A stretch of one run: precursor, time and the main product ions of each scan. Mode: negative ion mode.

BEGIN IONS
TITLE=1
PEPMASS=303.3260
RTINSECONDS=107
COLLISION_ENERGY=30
205.1944 233
259.2418 999
285.2206 82
END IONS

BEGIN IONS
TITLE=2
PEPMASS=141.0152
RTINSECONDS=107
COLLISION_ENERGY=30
104.2182 609
105.3766 710
121.6044 770
141.0185 999
END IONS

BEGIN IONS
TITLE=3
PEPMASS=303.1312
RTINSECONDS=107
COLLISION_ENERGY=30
83.0484 52
198.1395 131
205.1950 327
259.2419 999
285.2218 60
303.1267 49
END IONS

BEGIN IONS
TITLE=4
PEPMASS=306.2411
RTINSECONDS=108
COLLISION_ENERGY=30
203.1081 11
206.1993 9
260.2457 33
262.2521 63
262.2801 9
306.2408 999
END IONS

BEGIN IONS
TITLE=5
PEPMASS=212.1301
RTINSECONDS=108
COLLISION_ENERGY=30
92.0489 299
136.0421 231
140.9998 320
146.0958 461
148.1115 999
156.0108 251
END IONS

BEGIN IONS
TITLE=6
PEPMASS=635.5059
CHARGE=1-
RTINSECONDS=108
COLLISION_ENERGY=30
199.0901 64
259.2414 75
303.2315 999
END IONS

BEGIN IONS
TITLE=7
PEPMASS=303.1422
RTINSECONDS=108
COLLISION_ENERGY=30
177.0892 51
201.2371 55
205.1941 246
259.2419 999
285.2210 137
END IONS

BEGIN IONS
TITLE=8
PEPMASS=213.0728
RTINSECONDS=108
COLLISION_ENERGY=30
92.0489 18
93.0521 19
136.0421 14
137.0451 8
140.9996 13
142.0033 25
146.0959 6
147.0992 46
148.1114 8
149.1150 100
156.0109 7
157.0145 14
213.0767 999
END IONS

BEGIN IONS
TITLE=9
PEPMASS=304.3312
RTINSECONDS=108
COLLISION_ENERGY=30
76.0571 84
206.1986 177
260.2455 999
286.2237 118
END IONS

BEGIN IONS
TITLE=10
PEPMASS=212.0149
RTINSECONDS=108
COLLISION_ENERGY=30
92.0488 330
134.0261 53
136.0421 240
140.9998 373
146.0958 538
148.1115 999
156.0106 250
212.0142 61
END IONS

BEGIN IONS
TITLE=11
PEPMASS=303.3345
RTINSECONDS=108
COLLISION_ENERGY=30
205.1943 270
231.2104 108
259.2422 999
285.2217 129
303.3381 56
END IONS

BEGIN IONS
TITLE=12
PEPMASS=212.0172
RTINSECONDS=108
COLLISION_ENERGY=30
92.0489 301
134.0264 61
136.0421 238
140.9998 314
146.0959 478
148.1115 999
156.0108 204
END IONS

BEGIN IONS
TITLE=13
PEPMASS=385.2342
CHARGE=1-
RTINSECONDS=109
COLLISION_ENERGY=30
259.2419 103
303.2316 999
385.2342 161
END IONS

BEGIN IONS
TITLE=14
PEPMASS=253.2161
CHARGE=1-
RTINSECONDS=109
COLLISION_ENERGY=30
199.0896 15
253.2160 999
END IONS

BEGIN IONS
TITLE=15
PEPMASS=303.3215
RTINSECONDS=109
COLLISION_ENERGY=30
83.0485 79
177.0901 51
205.1946 241
231.2103 88
259.2419 999
285.2219 125
END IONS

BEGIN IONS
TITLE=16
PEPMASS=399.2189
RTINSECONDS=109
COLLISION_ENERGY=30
199.0860 33
259.2427 73
303.2316 999
END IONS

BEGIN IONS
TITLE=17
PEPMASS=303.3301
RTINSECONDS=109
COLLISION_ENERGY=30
177.0908 45
205.1950 244
231.2095 53
259.2418 999
285.2208 59
END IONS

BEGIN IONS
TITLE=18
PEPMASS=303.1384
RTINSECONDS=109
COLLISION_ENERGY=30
199.0753 44
199.0927 80
205.1945 229
231.2103 59
259.2418 999
285.2212 84
END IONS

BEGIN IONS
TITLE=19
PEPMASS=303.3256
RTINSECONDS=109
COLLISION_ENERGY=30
205.1940 230
259.2420 999
285.2203 131
END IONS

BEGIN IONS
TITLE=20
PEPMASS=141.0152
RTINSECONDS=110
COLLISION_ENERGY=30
70.3620 961
77.3068 999
END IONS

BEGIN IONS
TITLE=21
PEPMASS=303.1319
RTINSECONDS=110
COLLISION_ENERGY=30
199.0906 124
199.1084 59
205.1948 309
231.2092 67
259.2418 999
285.2226 80
END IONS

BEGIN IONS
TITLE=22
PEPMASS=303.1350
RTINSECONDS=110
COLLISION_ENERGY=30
205.1945 291
231.2108 53
259.2419 999
285.2207 69
301.2151 57
END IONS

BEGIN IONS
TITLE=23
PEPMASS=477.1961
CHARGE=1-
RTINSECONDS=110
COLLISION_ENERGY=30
154.9457 688
172.9563 999
199.0412 55
303.2318 511
END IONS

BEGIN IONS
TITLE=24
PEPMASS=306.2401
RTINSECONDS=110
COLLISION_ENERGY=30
131.4991 21
158.3571 24
201.2804 23
262.2524 54
306.2408 999
END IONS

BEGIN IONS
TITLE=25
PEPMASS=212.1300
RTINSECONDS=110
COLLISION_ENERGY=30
92.0489 369
136.0422 246
140.9998 348
146.0957 525
148.1114 999
156.0108 246
199.0921 54
END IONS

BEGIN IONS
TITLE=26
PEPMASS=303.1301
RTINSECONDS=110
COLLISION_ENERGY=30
83.0486 50
205.1942 216
259.2418 999
284.3163 43
285.2209 60
END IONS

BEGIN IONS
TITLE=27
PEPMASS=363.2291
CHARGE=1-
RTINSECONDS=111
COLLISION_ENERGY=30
81.4476 432
102.7328 430
303.2306 999
END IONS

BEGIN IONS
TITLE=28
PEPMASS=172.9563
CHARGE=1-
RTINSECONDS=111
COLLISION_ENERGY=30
154.9456 999
172.9563 203
END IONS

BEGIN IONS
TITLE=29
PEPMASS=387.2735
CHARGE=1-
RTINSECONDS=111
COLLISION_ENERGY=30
84.9384 212
128.1524 225
242.1470 270
250.9557 250
305.2373 999
319.0076 272
325.2132 289
357.2024 468
END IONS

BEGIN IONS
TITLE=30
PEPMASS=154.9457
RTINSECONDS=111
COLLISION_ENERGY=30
141.8942 7
154.9457 999
END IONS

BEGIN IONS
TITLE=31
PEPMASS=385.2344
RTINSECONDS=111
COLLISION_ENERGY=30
259.2413 70
303.2316 999
385.2340 176
END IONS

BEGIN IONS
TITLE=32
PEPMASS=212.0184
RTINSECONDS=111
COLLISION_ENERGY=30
92.0489 296
134.0264 61
136.0420 256
140.9997 339
146.0958 532
148.1115 999
156.0108 240
END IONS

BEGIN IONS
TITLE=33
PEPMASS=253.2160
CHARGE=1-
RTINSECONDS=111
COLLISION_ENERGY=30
179.8103 9
253.2160 999
END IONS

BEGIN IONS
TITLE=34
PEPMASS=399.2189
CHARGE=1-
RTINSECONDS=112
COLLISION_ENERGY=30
80.0397 45
99.8968 44
121.1141 52
224.1158 53
256.9043 50
303.2316 999
316.8712 99
364.9815 61
END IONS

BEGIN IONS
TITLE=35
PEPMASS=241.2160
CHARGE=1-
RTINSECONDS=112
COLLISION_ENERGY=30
154.9457 8
241.2160 999
END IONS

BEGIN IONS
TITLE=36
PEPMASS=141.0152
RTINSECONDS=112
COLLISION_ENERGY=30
86.7887 872
90.9942 871
104.8634 999
END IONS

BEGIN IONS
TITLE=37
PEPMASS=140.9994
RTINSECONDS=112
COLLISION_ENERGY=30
79.1683 869
83.9042 850
112.5412 779
114.3483 821
116.5447 941
124.4504 999
END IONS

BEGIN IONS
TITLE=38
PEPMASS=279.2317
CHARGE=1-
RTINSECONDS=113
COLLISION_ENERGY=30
261.2213 5
279.2314 999
END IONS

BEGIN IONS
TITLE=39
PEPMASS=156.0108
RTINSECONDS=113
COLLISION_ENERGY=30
78.9716 12
79.9794 19
92.0489 476
156.0107 999
END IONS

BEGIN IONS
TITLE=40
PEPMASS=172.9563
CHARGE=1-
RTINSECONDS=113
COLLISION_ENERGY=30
154.9456 999
172.9562 208
END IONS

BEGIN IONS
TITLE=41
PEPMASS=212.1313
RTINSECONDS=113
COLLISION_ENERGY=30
92.0489 268
136.0420 196
140.9999 323
146.0957 446
148.1115 999
156.0109 195
198.2475 60
212.1343 68
END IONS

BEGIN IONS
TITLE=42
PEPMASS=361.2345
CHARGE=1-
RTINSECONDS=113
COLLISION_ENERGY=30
279.2316 999
361.2350 126
END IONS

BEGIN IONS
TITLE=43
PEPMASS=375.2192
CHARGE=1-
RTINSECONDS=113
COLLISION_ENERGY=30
279.2316 999
314.8723 23
END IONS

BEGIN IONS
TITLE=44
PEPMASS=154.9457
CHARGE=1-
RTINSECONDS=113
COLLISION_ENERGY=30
70.0600 9
71.9119 8
75.0289 8
95.8563 9
102.1201 8
105.0066 9
154.9457 999
END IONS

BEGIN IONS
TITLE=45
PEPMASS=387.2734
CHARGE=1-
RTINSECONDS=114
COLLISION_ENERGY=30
70.6141 292
74.0745 268
89.8775 332
99.0787 251
133.3248 285
199.5238 999
END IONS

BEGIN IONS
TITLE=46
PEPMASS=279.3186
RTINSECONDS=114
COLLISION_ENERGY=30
279.1377 7
279.2316 999
279.2887 7
279.3047 11
END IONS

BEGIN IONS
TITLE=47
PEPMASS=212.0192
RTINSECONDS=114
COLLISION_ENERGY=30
92.0489 289
136.0420 207
140.9999 333
146.0958 455
148.1115 999
156.0108 218
END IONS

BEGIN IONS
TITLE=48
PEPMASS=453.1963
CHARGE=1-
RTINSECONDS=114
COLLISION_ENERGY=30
154.9456 696
172.9563 999
172.9838 21
279.2326 218
304.2046 35
END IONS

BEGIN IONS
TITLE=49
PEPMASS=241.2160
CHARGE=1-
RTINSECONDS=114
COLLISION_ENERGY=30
240.8700 13
241.1409 7
241.2160 999
241.2721 9
END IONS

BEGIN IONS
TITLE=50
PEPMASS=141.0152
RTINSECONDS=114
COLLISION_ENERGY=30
80.8737 909
88.6560 906
114.6988 829
122.2100 838
127.1543 799
132.5239 853
141.0187 999
END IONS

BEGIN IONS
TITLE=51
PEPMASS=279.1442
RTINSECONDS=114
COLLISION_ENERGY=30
279.1427 5
279.1567 6
279.2315 999
279.3035 8
END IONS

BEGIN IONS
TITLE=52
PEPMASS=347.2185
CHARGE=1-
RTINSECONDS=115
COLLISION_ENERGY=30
279.2316 999
347.2186 187
END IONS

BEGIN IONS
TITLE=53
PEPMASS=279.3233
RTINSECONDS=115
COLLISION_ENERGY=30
279.1587 10
279.2315 999
279.3247 7
END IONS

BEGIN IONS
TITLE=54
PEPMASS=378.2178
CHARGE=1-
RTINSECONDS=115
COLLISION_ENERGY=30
279.2317 399
280.2351 999
END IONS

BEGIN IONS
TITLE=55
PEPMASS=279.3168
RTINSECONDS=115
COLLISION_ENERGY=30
279.1577 11
279.2315 999
279.2880 7
279.3264 7
END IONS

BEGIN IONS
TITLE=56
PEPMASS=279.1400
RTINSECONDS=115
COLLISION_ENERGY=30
279.2315 999
279.3049 9
END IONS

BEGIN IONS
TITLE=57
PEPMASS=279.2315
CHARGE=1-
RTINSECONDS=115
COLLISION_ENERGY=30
279.1588 9
279.2315 999
279.3064 5
279.3236 8
END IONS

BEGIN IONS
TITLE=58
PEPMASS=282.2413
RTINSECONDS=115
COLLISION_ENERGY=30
198.9031 12
282.2409 999
END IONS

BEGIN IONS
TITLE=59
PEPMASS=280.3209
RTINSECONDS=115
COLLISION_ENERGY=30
70.0568 999
70.0617 513
END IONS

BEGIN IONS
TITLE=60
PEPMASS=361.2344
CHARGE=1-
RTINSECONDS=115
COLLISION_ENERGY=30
279.2315 999
361.2344 155
END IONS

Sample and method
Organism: Homo sapiens
Acquired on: Thermo Q Exactive Plus Orbitrap
Run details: method: CSH, negative mode; material: jejunum lumen supernatant; time: time point 12; factor: Time point 12
Data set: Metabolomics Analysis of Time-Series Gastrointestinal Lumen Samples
